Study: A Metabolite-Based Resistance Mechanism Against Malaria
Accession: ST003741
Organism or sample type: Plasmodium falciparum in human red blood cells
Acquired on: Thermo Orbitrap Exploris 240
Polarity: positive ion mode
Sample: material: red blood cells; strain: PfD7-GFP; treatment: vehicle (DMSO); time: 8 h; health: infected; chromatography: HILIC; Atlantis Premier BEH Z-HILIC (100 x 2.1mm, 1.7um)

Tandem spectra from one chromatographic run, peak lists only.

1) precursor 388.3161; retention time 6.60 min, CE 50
57.0472 [89]
59.9643 [85]
88.0221 [89]
89.0597 [100]
114.0802 [79]

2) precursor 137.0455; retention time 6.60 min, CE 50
77.9803 [11]
137.0457 [100]

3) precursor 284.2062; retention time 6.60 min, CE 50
50.1046 [82]
141.1969 [77]
207.5870 [79]
218.8995 [100]
234.6449 [93]

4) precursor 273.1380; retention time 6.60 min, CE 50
64.8932 [40]
167.0728 [50]
180.0811 [100]
233.0423 [48]
273.1356 [51]

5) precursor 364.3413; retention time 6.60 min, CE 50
51.6073 [78]
66.9879 [80]
88.6143 [100]
99.7742 [85]
105.5105 [80]
195.2199 [78]

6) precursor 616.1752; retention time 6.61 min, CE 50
79.9385 [2]
407.3195 [2]
467.0956 [3]
468.1028 [5]
481.1029 [2]
482.1172 [8]
483.1255 [12]
497.1422 [41]
498.1496 [66]
557.1638 [70]
557.2756 [3]
616.1760 [100]

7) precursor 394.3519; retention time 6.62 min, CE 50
71.9183 [57]
188.9247 [57]
323.2560 [100]
394.3470 [54]

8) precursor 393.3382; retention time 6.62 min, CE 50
87.9179 [13]
104.5318 [16]
152.4800 [14]
167.6196 [13]
251.1675 [22]
322.2536 [100]

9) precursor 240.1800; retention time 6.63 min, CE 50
51.0382 [89]
68.2195 [71]
77.5407 [89]
100.8155 [71]
103.9227 [74]
129.9063 [100]
149.4506 [80]

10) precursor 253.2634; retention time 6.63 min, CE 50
62.9908 [21]
107.9248 [24]
162.1638 [22]
242.9032 [25]
253.2640 [100]

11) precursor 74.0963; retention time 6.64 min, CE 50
46.0650 [11]
74.0963 [100]

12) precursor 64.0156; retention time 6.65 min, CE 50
42.2860 [88]
59.0295 [100]

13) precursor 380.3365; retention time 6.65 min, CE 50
51.6108 [80]
54.6585 [83]
76.1460 [83]
77.2088 [83]
118.0554 [75]
127.4106 [92]
141.0779 [100]

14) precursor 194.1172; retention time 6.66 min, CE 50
58.0650 [27]
107.0490 [22]
135.0439 [100]
176.0706 [8]
194.1168 [54]

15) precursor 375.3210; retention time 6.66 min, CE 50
54.9463 [92]
56.0620 [95]
56.6956 [89]
217.6414 [96]
308.6501 [100]
357.0237 [98]
368.4899 [91]

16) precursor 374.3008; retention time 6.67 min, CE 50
56.2842 [100]
70.8636 [87]
71.2710 [87]
89.2928 [94]
90.7772 [85]

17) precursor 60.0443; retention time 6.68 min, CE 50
42.0337 [2]
43.0178 [37]
48.6706 [1]
50.9552 [1]
51.2210 [1]
54.9439 [1]
60.0443 [100]

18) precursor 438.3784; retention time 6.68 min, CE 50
65.9098 [72]
75.0789 [71]
88.0109 [69]
89.0600 [100]
135.8935 [64]
210.2687 [75]
256.9956 [82]

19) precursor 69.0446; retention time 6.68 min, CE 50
55.9089 [9]
57.2863 [9]
61.1533 [9]
69.0447 [100]

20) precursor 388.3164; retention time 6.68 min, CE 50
50.8712 [79]
55.9327 [83]
59.8184 [87]
69.1303 [90]
90.8480 [100]
97.1854 [80]
131.4918 [88]

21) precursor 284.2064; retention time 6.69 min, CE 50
87.6032 [82]
89.8568 [100]
94.8487 [82]
127.1856 [76]
171.9198 [99]

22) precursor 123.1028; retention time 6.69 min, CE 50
40.9882 [3]
59.0677 [14]
63.0093 [4]
76.0941 [100]
80.0495 [9]

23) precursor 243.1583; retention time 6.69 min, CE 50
55.0742 [8]
58.0651 [19]
84.0806 [10]
243.1591 [100]

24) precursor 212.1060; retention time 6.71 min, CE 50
54.8359 [37]
58.0650 [100]
76.1398 [43]
76.6213 [46]
100.5636 [48]
137.5120 [48]
168.0687 [80]
197.4802 [42]

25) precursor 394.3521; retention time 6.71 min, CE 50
50.2143 [69]
50.7289 [77]
57.4356 [72]
71.0415 [77]
94.5718 [78]
109.9234 [90]
323.2559 [100]

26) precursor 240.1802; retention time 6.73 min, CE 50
58.0653 [100]
84.0807 [71]
85.9585 [58]
121.9598 [58]

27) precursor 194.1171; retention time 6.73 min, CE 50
58.0651 [28]
107.0492 [18]
135.0437 [100]
194.1173 [48]

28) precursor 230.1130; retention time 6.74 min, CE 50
58.0651 [26]
60.0808 [26]
70.0649 [100]
71.0685 [57]
142.0855 [36]
143.0900 [67]
230.1132 [32]

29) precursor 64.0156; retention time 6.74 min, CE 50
40.2454 [79]
40.2558 [86]
41.2226 [84]
41.2882 [99]
41.6589 [88]
42.9338 [99]
44.9603 [84]
45.4269 [78]
46.7929 [85]
49.3274 [88]
51.4136 [83]
52.2662 [91]
54.5977 [89]
54.6146 [92]
57.2928 [85]
58.6441 [100]
59.8048 [79]
60.5481 [89]

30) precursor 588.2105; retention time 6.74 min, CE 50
70.5851 [86]
80.5212 [100]
82.2160 [92]
183.4457 [100]
435.6667 [92]

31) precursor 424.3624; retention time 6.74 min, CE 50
89.0595 [100]
98.0640 [83]
343.2468 [84]
353.7346 [77]

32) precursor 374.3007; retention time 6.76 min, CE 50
56.6189 [86]
77.3113 [94]
94.6725 [100]
137.3275 [86]
199.7290 [87]
262.7952 [88]
318.0148 [91]
362.4781 [94]

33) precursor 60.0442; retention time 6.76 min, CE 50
42.0338 [2]
43.0178 [36]
44.9434 [1]
48.6694 [1]
60.0443 [100]

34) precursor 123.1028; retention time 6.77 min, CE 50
59.0675 [16]
76.0941 [100]
123.1030 [4]

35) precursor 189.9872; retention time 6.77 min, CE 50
46.8550 [80]
47.6232 [87]
48.0044 [94]
50.4737 [89]
65.3490 [100]
92.8197 [100]
127.9939 [94]

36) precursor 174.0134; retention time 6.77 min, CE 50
44.7833 [98]
49.6952 [100]
110.2119 [89]

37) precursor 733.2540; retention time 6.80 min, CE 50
129.9462 [24]
261.3266 [20]
318.7415 [19]
482.3825 [25]
497.1410 [47]
498.1511 [60]
557.1648 [65]
616.1789 [100]
616.2904 [23]
672.1150 [19]

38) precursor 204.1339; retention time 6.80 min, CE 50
67.9151 [28]
85.0283 [100]
100.0769 [33]
113.1157 [40]
133.1598 [30]
186.0934 [31]

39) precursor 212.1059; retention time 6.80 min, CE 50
58.0650 [78]
94.8597 [67]
168.0683 [100]

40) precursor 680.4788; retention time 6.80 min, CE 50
75.8756 [98]
137.9788 [100]
192.0880 [94]
314.1771 [86]

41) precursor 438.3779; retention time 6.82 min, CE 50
55.3840 [63]
65.5744 [63]
89.0599 [100]
167.1836 [63]
350.1901 [68]

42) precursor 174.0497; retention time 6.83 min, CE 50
48.9776 [27]
57.0471 [25]
144.1333 [31]
157.9522 [26]
174.0503 [100]

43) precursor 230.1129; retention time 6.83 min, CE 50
58.0652 [49]
59.0728 [36]
60.0807 [69]
70.0652 [100]
71.0684 [59]
76.0255 [27]
85.0287 [28]
142.0862 [39]
143.0898 [70]
151.1555 [31]
171.0401 [43]
180.1746 [30]
230.1131 [46]

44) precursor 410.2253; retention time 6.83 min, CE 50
50.7438 [81]
70.7542 [89]
120.2679 [100]
122.2452 [90]
132.0652 [79]
168.4326 [84]
306.4632 [90]

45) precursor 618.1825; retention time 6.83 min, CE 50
76.8944 [37]
322.7838 [36]
501.1432 [100]
560.1534 [44]

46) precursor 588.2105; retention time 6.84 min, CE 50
111.8736 [73]
241.2035 [82]
255.2769 [100]
256.8008 [90]
379.2487 [83]

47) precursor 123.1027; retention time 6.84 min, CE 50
59.0675 [14]
76.0941 [100]
123.1029 [3]

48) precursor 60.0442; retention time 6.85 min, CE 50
42.0336 [2]
43.0178 [38]
53.1221 [1]
60.0443 [100]

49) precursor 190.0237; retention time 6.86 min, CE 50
49.8219 [84]
94.0834 [96]
141.7052 [100]
172.2273 [91]

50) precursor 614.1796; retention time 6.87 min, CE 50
114.1474 [18]
162.8188 [17]
167.8425 [17]
344.0228 [20]
495.1467 [58]
496.1541 [77]
555.1678 [58]
590.2076 [18]
614.1802 [100]

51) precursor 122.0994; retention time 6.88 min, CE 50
58.0642 [13]
59.0677 [8]
75.0907 [100]
76.0939 [43]
122.0962 [31]

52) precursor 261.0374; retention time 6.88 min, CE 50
57.7045 [86]
66.2180 [100]
164.8086 [80]
204.4347 [79]
258.2180 [85]

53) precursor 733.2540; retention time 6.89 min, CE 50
405.8901 [23]
456.3106 [25]
483.1230 [43]
497.1441 [30]
498.1502 [88]
557.1633 [91]
616.1701 [100]

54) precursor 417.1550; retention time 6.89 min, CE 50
84.0812 [74]
198.0819 [46]
210.0823 [100]
246.0268 [38]
327.2952 [42]
350.7548 [50]

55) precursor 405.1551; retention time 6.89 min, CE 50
51.6839 [59]
51.7076 [55]
53.0746 [56]
54.1193 [56]
68.5236 [61]
94.4322 [57]
198.0816 [100]
201.1057 [65]

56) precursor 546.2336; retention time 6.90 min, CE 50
79.7776 [83]
81.3326 [100]
112.1284 [69]
118.4957 [73]
124.7506 [68]
134.5686 [70]
523.5270 [75]
527.7018 [74]

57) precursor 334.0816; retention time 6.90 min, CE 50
91.0546 [100]
92.0577 [73]
163.0622 [56]
233.9526 [64]

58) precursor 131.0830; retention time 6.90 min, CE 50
84.0806 [22]
85.0839 [100]

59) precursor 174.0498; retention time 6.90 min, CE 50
58.0652 [42]
114.0911 [89]
126.8270 [17]
174.0496 [100]

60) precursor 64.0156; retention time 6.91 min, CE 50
43.8649 [96]
48.5765 [100]
54.6930 [91]
56.6434 [100]
60.8998 [97]

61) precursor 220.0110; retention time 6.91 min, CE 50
102.2696 [100]
120.9625 [94]
213.7294 [99]

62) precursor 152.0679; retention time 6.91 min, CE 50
41.4049 [73]
57.7307 [78]
152.0696 [100]

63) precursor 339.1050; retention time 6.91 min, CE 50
57.1472 [96]
76.0933 [100]
83.1498 [98]

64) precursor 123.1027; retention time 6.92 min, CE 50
59.0675 [15]
76.0941 [100]
123.1027 [4]

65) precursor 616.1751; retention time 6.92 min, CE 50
456.1040 [2]
467.0975 [3]
468.0987 [6]
470.1189 [2]
471.1220 [2]
481.1076 [3]
482.1212 [9]
483.1254 [18]
484.1306 [2]
485.1324 [2]
496.1363 [4]
497.1415 [51]
498.1494 [80]
557.1624 [80]
616.1754 [100]

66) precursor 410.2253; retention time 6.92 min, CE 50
71.0743 [65]
84.0805 [69]
115.8404 [59]
150.9721 [73]
263.1273 [63]
291.2197 [66]
299.1471 [100]

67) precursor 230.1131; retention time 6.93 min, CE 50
58.0651 [67]
59.0690 [29]
59.0728 [46]
60.0810 [75]
70.0651 [96]
99.0186 [36]
143.0900 [63]
149.9760 [33]
171.0403 [56]
230.1134 [100]

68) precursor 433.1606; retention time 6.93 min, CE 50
62.9464 [84]
84.0192 [87]
84.0811 [100]
358.2713 [85]

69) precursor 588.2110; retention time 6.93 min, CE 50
94.5978 [92]
95.0517 [93]
163.3314 [100]
185.3863 [84]

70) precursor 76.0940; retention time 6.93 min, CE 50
59.0675 [86]
60.0674 [10]
60.6195 [3]
76.0941 [100]

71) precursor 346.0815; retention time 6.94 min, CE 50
67.6544 [96]
68.4813 [97]
102.5459 [100]

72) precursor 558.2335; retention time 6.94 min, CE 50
92.0907 [83]
93.1106 [100]
111.8503 [85]
120.1637 [86]
124.1117 [86]
160.8838 [85]
172.2098 [85]
222.2350 [92]
263.1786 [90]
277.2430 [88]
283.8422 [83]
289.6956 [89]
290.8445 [83]
384.0807 [83]
434.1433 [84]
506.7928 [85]
526.1719 [92]
550.1628 [91]

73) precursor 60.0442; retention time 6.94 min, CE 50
42.0338 [2]
43.0178 [39]
60.0443 [100]

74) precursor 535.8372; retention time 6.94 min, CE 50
58.8304 [89]
85.3370 [98]
192.6878 [92]
417.6379 [100]
485.4265 [97]
